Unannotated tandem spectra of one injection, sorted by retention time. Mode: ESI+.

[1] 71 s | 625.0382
peak_list <- data.frame(mz = c(331.954, 393.970, 413.976, 415.972, 455.987, 475.993, 477.990, 540.006, 541.008, 558.017, 622.029, 623.032),
  h = c(14, 25, 16, 14, 21, 27, 51, 123, 16, 46, 1000, 193))

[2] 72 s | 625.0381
peak_list <- data.frame(mz = c(331.953, 393.969, 413.976, 415.973, 455.986, 475.992, 477.988, 540.006, 541.010, 558.017, 622.029, 623.032),
  h = c(14, 24, 17, 19, 20, 27, 41, 121, 13, 43, 1000, 201))

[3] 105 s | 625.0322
peak_list <- data.frame(mz = c(331.952, 351.959, 393.971, 413.976, 415.972, 455.987, 475.994, 477.990, 540.006, 541.010, 558.016, 622.029, 623.033),
  h = c(13, 11, 25, 17, 19, 21, 27, 48, 120, 16, 39, 1000, 202))

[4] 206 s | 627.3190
peak_list <- data.frame(mz = c(479.985, 540.007, 542.006, 560.006, 622.025, 624.033, 625.045, 627.321),
  h = c(47, 40, 64, 41, 46, 1000, 138, 952))

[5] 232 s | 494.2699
peak_list <- data.frame(mz = c(89.061, 133.089, 144.077, 491.263, 491.764, 492.292, 494.270),
  h = c(43, 48, 44, 144, 134, 40, 1000))

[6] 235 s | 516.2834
peak_list <- data.frame(mz = c(133.084, 516.283),
  h = c(82, 1000))

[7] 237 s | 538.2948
peak_list <- data.frame(mz = c(133.088, 177.110, 535.291, 535.787, 536.286, 538.297),
  h = c(33, 43, 134, 73, 39, 1000))

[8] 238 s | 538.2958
peak_list <- data.frame(mz = c(133.084, 148.003, 484.244, 535.291, 535.801, 538.298),
  h = c(55, 118, 55, 102, 55, 1000))

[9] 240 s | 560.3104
peak_list <- data.frame(mz = c(133.086, 144.076, 166.088, 557.306, 557.798, 558.307, 560.307),
  h = c(29, 27, 49, 77, 56, 34, 1000))

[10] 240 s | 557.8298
peak_list <- data.frame(mz = c(133.087, 144.075, 277.091),
  h = c(1000, 720, 528))

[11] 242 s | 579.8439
peak_list <- data.frame(mz = c(89.061, 133.084, 144.077, 166.089, 177.113, 578.290),
  h = c(633, 580, 1000, 520, 580, 573))

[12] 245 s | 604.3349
peak_list <- data.frame(mz = c(133.083, 601.330, 601.834, 602.322, 604.335),
  h = c(69, 146, 67, 53, 1000))

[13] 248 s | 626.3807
peak_list <- data.frame(mz = c(89.059, 393.970, 394.975, 415.973, 476.997, 477.987, 478.990, 540.007, 541.008, 542.012, 559.020, 622.028, 623.031, 624.035),
  h = c(14, 20, 20, 18, 25, 19, 31, 31, 115, 23, 43, 36, 1000, 290))

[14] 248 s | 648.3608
peak_list <- data.frame(mz = c(89.060, 144.074, 645.349, 645.857, 646.357, 648.362),
  h = c(50, 68, 69, 47, 39, 1000))

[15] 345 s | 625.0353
peak_list <- data.frame(mz = c(331.953, 351.960, 393.971, 413.977, 415.972, 455.988, 475.994, 477.990, 540.006, 541.010, 558.016, 622.029, 623.032),
  h = c(11, 10, 22, 15, 16, 21, 27, 49, 111, 17, 44, 1000, 201))

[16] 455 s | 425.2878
peak_list <- data.frame(mz = c(339.223, 355.210, 357.229, 425.288),
  h = c(127, 55, 87, 1000))

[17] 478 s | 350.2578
peak_list <- data.frame(mz = c(71.087, 95.087, 112.028, 121.032, 131.002, 149.013, 167.023, 223.048, 231.142, 295.196, 313.204, 313.268, 331.215, 332.217),
  h = c(58, 50, 150, 79, 367, 341, 133, 265, 88, 178, 579, 60, 1000, 162))

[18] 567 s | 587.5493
peak_list <- data.frame(mz = c(587.411, 587.548),
  h = c(48, 1000))

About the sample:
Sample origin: Mus musculus
MS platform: impact
Study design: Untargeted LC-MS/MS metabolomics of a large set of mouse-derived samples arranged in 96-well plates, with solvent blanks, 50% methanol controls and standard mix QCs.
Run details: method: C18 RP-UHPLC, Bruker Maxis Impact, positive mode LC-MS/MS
